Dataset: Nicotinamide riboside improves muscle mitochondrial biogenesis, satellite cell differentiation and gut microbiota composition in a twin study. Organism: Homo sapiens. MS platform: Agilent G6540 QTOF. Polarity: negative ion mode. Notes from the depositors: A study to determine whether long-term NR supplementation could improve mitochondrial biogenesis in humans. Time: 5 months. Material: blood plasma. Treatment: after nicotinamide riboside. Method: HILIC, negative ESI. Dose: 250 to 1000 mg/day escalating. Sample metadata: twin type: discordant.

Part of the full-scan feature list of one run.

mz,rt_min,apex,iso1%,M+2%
421.000,0.58,1.3e3,-,-
369.173,0.59,8.8e3,18,-
397.206,0.60,7.6e3,-,-
178.881,0.60,6.0e3,-,-
180.878,0.60,3.1e3,-,-
179.058,0.65,7.1e3,-,-
810.564,0.65,1.9e3,-,-
280.989,0.65,1.5e3,-,-
362.989,0.65,1.3e3,-,-
850.559,0.66,2.4e4,52,-
854.588,0.66,5.9e3,46,30
318.988,0.66,2.1e3,-,-
314.992,0.66,1.9e3,-,-
426.991,0.66,1.8e3,-,-
727.004,0.66,1.6e3,-,-
336.993,0.66,1.5e3,-,-
597.001,0.66,1.5e3,-,-
715.002,0.66,1.4e3,-,-
826.559,0.67,2.0e4,46,-
824.543,0.67,5.5e3,38,-
259.001,0.67,2.2e3,-,-
334.993,0.67,1.5e3,-,-
488.993,0.67,1.4e3,-,-
348.993,0.67,1.4e3,-,-
292.988,0.67,1.3e3,-,-
828.572,0.68,1.3e4,42,-
830.588,0.68,8.4e3,49,19
344.986,0.68,1.9e3,-,-
230.988,0.68,1.6e3,-,-
436.993,0.68,1.6e3,-,-
424.992,0.68,1.5e3,-,-
394.989,0.68,1.5e3,-,-
367.000,0.68,1.5e3,-,-
254.990,0.68,1.4e3,-,-
802.560,0.69,4.7e4,45,-
800.544,0.69,2.3e3,-,-
776.545,0.69,1.8e3,-,-
262.992,0.69,1.5e3,-,-
602.994,0.69,1.4e3,-,-
487.003,0.69,1.3e3,-,-
430.991,0.70,1.3e3,-,-
762.507,0.73,1.8e3,-,-
870.548,0.75,1.4e3,-,-
117.056,0.79,4.1e3,-,-
225.064,0.85,3.1e3,-,-
129.056,0.92,1.5e4,9,-
499.000,0.93,1.5e3,-,-
368.994,0.93,1.4e3,-,-
747.564,0.96,3.4e3,-,-
61.988,0.97,1.3e3,-,-
764.553,0.98,4.7e3,51,-
762.538,0.98,3.3e3,51,-
745.548,1.01,2.3e3,55,-
631.002,1.02,1.7e3,-,-
415.000,1.02,1.3e3,-,-
748.567,1.02,1.3e3,-,-
238.078,1.03,1.8e4,-,-
103.040,1.03,1.7e4,-,-
129.056,1.03,3.3e3,-,-
719.534,1.03,2.4e3,38,-
341.000,1.03,2.3e3,-,-
302.994,1.03,2.1e3,-,-
367.000,1.03,2.0e3,-,-
344.984,1.03,2.0e3,-,-
268.988,1.03,2.0e3,-,-
259.000,1.03,1.9e3,-,-
373.002,1.03,1.8e3,-,-
324.993,1.03,1.7e3,-,-
336.991,1.03,1.7e3,-,-
500.992,1.03,1.7e3,-,-
444.994,1.03,1.6e3,-,-
555.000,1.03,1.6e3,-,-
581.000,1.03,1.6e3,-,-
286.993,1.03,1.5e3,-,-
386.989,1.03,1.5e3,-,-
352.991,1.03,1.5e3,-,-
293.176,1.03,1.5e3,-,-
438.994,1.03,1.5e3,-,-
571.000,1.03,1.4e3,-,-
599.000,1.03,1.4e3,-,-
569.004,1.03,1.4e3,-,-
547.001,1.03,1.4e3,-,-
615.001,1.03,1.4e3,-,-
673.003,1.03,1.4e3,-,-
515.001,1.03,1.4e3,-,-
443.002,1.03,1.4e3,-,-
613.002,1.03,1.3e3,-,-
112.986,1.04,6.3e4,3,-
178.051,1.04,4.7e4,9,-
144.992,1.04,4.3e3,-,-
276.993,1.04,3.6e3,-,-
162.984,1.04,3.1e3,-,-
259.002,1.04,2.8e3,-,-
294.985,1.04,2.6e3,-,-
118.993,1.04,2.1e3,-,-
374.992,1.04,2.0e3,-,-
350.994,1.04,1.9e3,-,-
344.990,1.04,1.7e3,-,-
384.994,1.04,1.7e3,-,-
291.003,1.04,1.7e3,-,-
